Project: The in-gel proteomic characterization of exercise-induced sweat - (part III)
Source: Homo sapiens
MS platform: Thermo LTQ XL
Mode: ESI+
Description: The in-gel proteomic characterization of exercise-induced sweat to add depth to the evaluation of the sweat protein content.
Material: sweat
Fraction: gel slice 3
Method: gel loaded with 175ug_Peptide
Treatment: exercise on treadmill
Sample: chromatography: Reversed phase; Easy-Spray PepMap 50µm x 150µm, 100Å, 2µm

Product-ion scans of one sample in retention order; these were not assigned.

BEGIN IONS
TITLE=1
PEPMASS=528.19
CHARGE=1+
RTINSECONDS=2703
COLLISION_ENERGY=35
167.92 32
186.10 39
204.00 175
245.08 51
360.17 999
365.54 32
366.20 137
381.15 20
382.16 22
392.38 21
413.06 47
414.18 87
415.13 24
431.26 33
433.94 30
434.99 56
441.09 27
443.23 28
456.32 24
464.89 53
468.12 21
470.96 24
481.16 22
482.18 60
483.65 120
484.70 88
486.92 35
491.93 86
499.29 85
500.23 84
507.65 33
508.40 30
509.17 161
510.28 779
518.59 28
527.81 34
END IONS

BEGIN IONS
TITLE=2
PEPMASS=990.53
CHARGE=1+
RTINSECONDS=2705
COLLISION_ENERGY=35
368.24 33
453.41 27
481.40 86
560.19 23
564.25 33
582.44 34
630.21 64
680.00 17
694.91 16
710.20 27
711.46 23
725.60 16
728.53 999
743.45 125
826.50 22
844.47 49
875.77 20
877.58 36
896.71 16
925.37 21
926.33 18
943.77 28
945.56 44
946.42 28
953.64 32
958.87 28
961.75 19
962.56 36
963.32 23
967.32 19
969.28 23
971.02 34
971.93 130
972.65 150
973.63 35
975.50 16
END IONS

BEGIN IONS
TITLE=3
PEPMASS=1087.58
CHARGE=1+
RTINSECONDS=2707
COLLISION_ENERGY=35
360.12 25
368.13 65
393.02 21
436.26 14
453.33 32
464.26 32
471.36 18
472.36 14
481.20 125
489.38 25
528.35 12
560.40 37
564.35 31
565.42 10
582.34 40
596.50 15
599.31 24
600.37 14
709.39 12
710.46 58
711.50 19
727.44 168
728.40 999
812.55 13
822.66 27
823.55 15
840.42 167
843.47 53
923.54 27
924.45 11
941.39 79
959.50 33
1043.59 10
1068.77 28
1069.62 131
1070.58 29
END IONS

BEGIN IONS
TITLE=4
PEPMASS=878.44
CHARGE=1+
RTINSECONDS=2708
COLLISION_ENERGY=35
347.22 35
438.13 34
480.26 53
534.27 34
551.22 123
579.28 71
633.44 34
650.39 65
651.42 73
664.34 116
666.35 59
692.41 81
731.52 38
741.37 78
747.37 56
748.31 54
749.46 53
761.35 178
762.46 40
763.57 101
764.56 73
765.44 570
778.70 40
779.46 121
789.36 36
832.59 51
833.49 185
834.56 50
841.78 35
842.58 79
843.48 154
849.82 109
850.50 602
859.71 331
860.56 747
861.50 999
END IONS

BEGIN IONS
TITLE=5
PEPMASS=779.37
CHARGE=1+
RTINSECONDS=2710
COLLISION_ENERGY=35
252.08 45
347.19 45
409.26 37
437.29 96
480.22 243
533.27 35
534.32 138
550.64 41
551.29 326
552.28 42
591.35 83
593.53 36
609.43 37
619.40 52
631.25 54
636.39 72
642.42 38
646.42 65
647.36 121
648.42 80
649.33 63
650.39 44
664.37 382
665.48 88
666.44 404
690.38 53
707.29 61
733.40 52
734.39 168
743.26 98
744.30 198
745.29 34
751.39 366
760.88 229
761.50 593
762.43 999
END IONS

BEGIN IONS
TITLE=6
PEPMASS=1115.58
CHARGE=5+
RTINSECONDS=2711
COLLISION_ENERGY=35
932.63 147
942.93 132
959.01 197
959.90 94
963.77 94
964.50 230
1045.69 107
1056.24 293
1072.98 112
1094.71 190
1096.12 110
1097.87 130
1099.09 473
1099.91 724
1102.67 169
1103.33 999
1159.31 173
1175.75 149
1199.89 110
1200.56 135
1201.71 113
1213.07 306
1220.21 108
1224.59 124
1229.05 503
1256.88 207
1257.69 150
1266.50 135
1269.60 155
1285.66 235
1334.49 112
1343.15 160
1343.98 210
1414.01 94
1445.58 224
1446.52 114
END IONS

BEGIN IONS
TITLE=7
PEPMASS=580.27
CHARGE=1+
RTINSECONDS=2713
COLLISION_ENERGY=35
209.19 36
220.10 22
237.10 261
334.17 45
336.19 103
344.11 15
348.18 90
352.19 94
364.29 15
366.12 41
415.25 16
423.28 18
435.22 41
436.20 23
443.15 19
445.13 16
451.26 125
453.38 13
463.17 301
465.27 35
466.21 16
479.33 13
481.28 482
493.22 47
507.11 13
509.42 42
519.30 14
533.73 20
534.37 174
535.31 105
544.31 22
545.31 28
552.19 999
561.56 143
562.32 424
563.27 57
END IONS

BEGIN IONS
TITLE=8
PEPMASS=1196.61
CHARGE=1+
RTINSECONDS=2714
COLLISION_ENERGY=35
452.31 35
469.27 34
519.36 13
565.34 14
580.34 16
597.39 24
675.41 21
676.44 24
692.35 20
693.41 48
710.48 999
711.33 14
720.37 18
750.35 13
807.49 18
808.49 21
825.59 38
839.90 14
857.43 22
875.28 14
922.60 27
939.61 22
987.37 15
1004.54 17
1052.63 37
1121.63 34
1131.53 30
1139.65 15
1148.69 35
1154.75 14
1160.63 46
1161.64 86
1162.61 24
1166.61 48
1178.64 521
1179.63 475
END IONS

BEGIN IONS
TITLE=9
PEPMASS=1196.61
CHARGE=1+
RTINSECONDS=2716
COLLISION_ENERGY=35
452.23 39
469.30 27
562.34 12
565.36 16
579.46 12
580.33 30
597.47 29
675.40 26
676.47 24
692.51 22
693.40 42
710.47 999
711.30 13
720.53 14
728.39 15
807.55 18
808.56 20
825.50 38
840.49 19
857.36 24
875.51 17
922.59 27
939.46 15
987.58 12
1004.49 16
1052.57 37
1121.59 33
1131.62 28
1148.63 33
1154.62 18
1160.58 44
1161.60 92
1162.71 31
1166.67 46
1178.56 521
1179.59 484
END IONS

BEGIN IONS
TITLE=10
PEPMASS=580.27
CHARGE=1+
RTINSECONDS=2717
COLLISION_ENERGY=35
209.10 37
220.18 24
237.10 256
255.24 16
318.17 14
334.17 44
335.32 20
336.28 108
344.23 17
348.18 93
352.19 112
364.18 14
366.26 39
415.29 13
423.31 20
435.21 44
436.20 22
443.12 19
451.24 125
453.39 16
463.23 307
465.26 34
475.21 12
479.17 16
481.21 501
493.36 51
509.20 40
519.33 14
534.20 186
535.19 99
544.39 16
545.36 22
552.31 999
561.65 89
562.27 376
563.27 65
END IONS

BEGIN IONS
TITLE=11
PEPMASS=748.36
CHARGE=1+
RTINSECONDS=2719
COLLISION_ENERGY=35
237.17 52
306.22 48
336.23 24
348.21 52
366.08 29
405.25 89
463.26 78
481.20 137
502.33 22
504.34 69
512.16 24
516.27 45
520.30 43
532.23 86
534.28 310
535.20 36
552.49 82
562.22 117
580.33 999
603.25 520
605.55 31
606.35 47
613.28 27
619.44 71
631.26 953
633.33 54
649.37 548
661.27 26
677.35 49
702.32 361
703.36 61
712.36 24
720.34 612
729.73 92
730.35 565
731.46 30
END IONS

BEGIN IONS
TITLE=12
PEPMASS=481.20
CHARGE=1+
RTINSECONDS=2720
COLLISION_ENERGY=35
164.07 110
165.93 18
192.00 24
209.10 388
220.08 24
229.16 11
237.10 999
245.07 11
344.16 108
348.16 295
352.09 15
364.14 28
366.14 92
382.12 34
409.17 15
435.18 29
436.15 16
453.29 51
462.64 48
463.25 159
464.16 14
END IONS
